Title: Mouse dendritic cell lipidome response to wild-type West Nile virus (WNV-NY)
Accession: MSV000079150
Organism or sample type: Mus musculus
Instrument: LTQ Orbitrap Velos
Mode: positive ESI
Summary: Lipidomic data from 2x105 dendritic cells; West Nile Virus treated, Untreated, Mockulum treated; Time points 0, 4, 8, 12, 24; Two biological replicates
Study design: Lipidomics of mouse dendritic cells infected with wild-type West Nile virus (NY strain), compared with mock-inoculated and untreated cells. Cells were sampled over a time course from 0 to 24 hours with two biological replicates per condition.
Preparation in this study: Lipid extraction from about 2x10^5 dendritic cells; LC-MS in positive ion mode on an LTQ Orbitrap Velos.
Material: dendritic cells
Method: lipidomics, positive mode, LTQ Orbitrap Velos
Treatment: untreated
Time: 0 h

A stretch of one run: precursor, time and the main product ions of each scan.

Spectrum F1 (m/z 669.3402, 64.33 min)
strong (>30%): 295.2283 652.3211
medium (5-30%): 277.2434 339.9605 651.6414
weak (<5%): 650.0549 650.7833

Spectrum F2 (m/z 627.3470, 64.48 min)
strong (>30%): 571.2534
medium (5-30%): 341.2447 515.2143
weak (<5%): 610.4770

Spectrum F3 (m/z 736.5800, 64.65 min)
strong (>30%): 184.0749
medium (5-30%): 185.0784 186.0791
weak (<5%): 736.5775

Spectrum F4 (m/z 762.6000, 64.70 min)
strong (>30%): 184.0189
medium (5-30%): 185.0031 186.0328 378.2839
weak (<5%): 385.2675 744.6875

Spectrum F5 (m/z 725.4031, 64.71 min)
strong (>30%): 351.4132 362.3059 364.2871 365.3186 707.7009
medium (5-30%): 340.0565 361.3062 708.5542
weak (<5%): 706.9418

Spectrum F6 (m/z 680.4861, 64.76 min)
strong (>30%): 433.2677 621.3237 624.3781 662.5895 663.5170
medium (5-30%): 310.3817 311.3451 322.0708 323.1009 324.4023 452.4841 622.4878 644.8207 651.4535

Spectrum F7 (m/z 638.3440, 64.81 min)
strong (>30%): 526.1870 582.2505
medium (5-30%): 393.0894 394.0928 525.1847 581.2463
weak (<5%): 337.0270

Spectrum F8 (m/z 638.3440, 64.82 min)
strong (>30%): 582.2631
medium (5-30%): 581.3066 583.0485 620.8212 621.4548
weak (<5%): 526.2274

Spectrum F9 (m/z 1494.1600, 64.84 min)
strong (>30%): 734.6292 760.6553
medium (5-30%): 748.6537 774.6857 917.6960 943.7913 1435.2620

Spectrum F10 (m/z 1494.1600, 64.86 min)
strong (>30%): 734.5901 760.5831
medium (5-30%): 748.6183 774.6233 917.6931 943.6719 1435.1306
weak (<5%): 761.4680

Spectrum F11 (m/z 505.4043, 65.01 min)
strong (>30%): 449.4867 487.4872 488.4342
medium (5-30%): 225.1192 235.0577 267.2971 281.2216 282.1500 431.4667 433.5177 445.5116 446.4546 469.5303 470.3753

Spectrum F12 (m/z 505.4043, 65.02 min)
strong (>30%): 449.4332 487.5658 488.3732
medium (5-30%): 225.2200 235.1993 281.2122 433.4524 469.5140 477.6912
weak (<5%): 151.1147 431.4500 446.4533 448.7892 489.2827

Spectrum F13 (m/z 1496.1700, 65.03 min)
strong (>30%): 734.6704 735.6482 736.6421 760.6925 761.6772 762.6820
medium (5-30%): 748.6714 749.6455 750.7531 775.7490 776.6868 1437.2350
weak (<5%): 774.7335 945.8635

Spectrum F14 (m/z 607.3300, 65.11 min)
strong (>30%): 279.0751 280.0657 298.1068 336.1637 494.2262 495.2070 550.2798 551.2886
medium (5-30%): 223.0013 241.0189 281.0746 297.0895 335.1523 337.1658

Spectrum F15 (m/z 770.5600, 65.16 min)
strong (>30%): 629.5862
medium (5-30%): 184.0184 627.6349 628.7919
weak (<5%): 630.4370

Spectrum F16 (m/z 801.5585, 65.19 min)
strong (>30%): 184.0747
medium (5-30%): 185.0786 219.1760

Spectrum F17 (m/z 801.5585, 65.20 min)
strong (>30%): 219.0957 784.2621
medium (5-30%): 183.9841 203.1763 728.6245
weak (<5%): 560.2038 660.6785 782.8484

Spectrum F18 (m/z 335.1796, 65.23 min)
strong (>30%): 243.1405 271.1861 279.0750
medium (5-30%): 205.0718 213.1316 215.0909 222.9636 277.2034 281.1338

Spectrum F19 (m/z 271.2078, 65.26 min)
strong (>30%): 159.0810 215.1099
medium (5-30%): 187.1851 213.1843 215.9678 253.2636
weak (<5%): 121.1613 199.1985 201.1762

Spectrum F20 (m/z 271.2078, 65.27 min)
strong (>30%): 159.0823 215.1152
medium (5-30%): 158.1482 213.2235 253.1552
weak (<5%): 187.1315 201.2072 211.0890 239.2252

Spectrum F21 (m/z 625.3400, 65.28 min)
strong (>30%): 117.0109 362.1024 417.1610 418.1657 419.1678 625.3354
medium (5-30%): 118.0138 147.0209 354.1938 355.1960 361.0992 363.1035 388.1549 389.1558

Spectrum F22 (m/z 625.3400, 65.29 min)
strong (>30%): 417.2200 418.2123 419.1898
medium (5-30%): 361.1156 362.1156 363.1204

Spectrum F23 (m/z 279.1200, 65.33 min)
strong (>30%): 215.0868 223.0010
medium (5-30%): 187.0432 205.0699
weak (<5%): 159.0333 193.0154 197.2166 221.0413 225.0184

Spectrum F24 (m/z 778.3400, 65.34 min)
strong (>30%): 390.2728 637.5409
medium (5-30%): 364.3161 387.2346 389.2857 391.2693 392.2853 415.3616 743.6123 760.5944 761.5090
weak (<5%): 283.2629 759.6813

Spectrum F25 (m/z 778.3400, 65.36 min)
strong (>30%): 390.2924 392.3289 637.6339
medium (5-30%): 283.2546 364.2875 387.3357 389.4120 391.3538 415.3513 743.7749 759.8625 760.6852 761.4265
weak (<5%): 393.2953

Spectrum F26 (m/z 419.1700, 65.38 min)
strong (>30%): 362.1150 363.1313
medium (5-30%): 306.1489 307.0505 361.1662 389.1514
weak (<5%): 147.0073 280.1266 305.0543 401.4403

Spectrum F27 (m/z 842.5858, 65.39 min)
strong (>30%): 184.0746
medium (5-30%): 731.2748 787.3354
weak (<5%): 146.9828 659.5640

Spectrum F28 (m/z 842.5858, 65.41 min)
strong (>30%): 783.5809 787.3398 807.6368
medium (5-30%): 184.0750 504.5714 657.6055 749.5969 761.3077 782.7308 784.7073 795.6241 823.9321 824.7817 825.7777

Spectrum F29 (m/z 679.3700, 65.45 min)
strong (>30%): 309.3189 310.3321 623.2891 661.6138 662.5458
medium (5-30%): 184.0296 269.3246 283.2851 297.2073 311.2859 423.5052 451.5290 535.4485 607.5194

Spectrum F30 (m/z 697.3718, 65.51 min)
strong (>30%): 323.3568 680.1951
medium (5-30%): 324.1950 340.1475 412.4572 552.6783 573.6674 641.5667 678.5391
weak (<5%): 312.3616 509.5892 551.5005
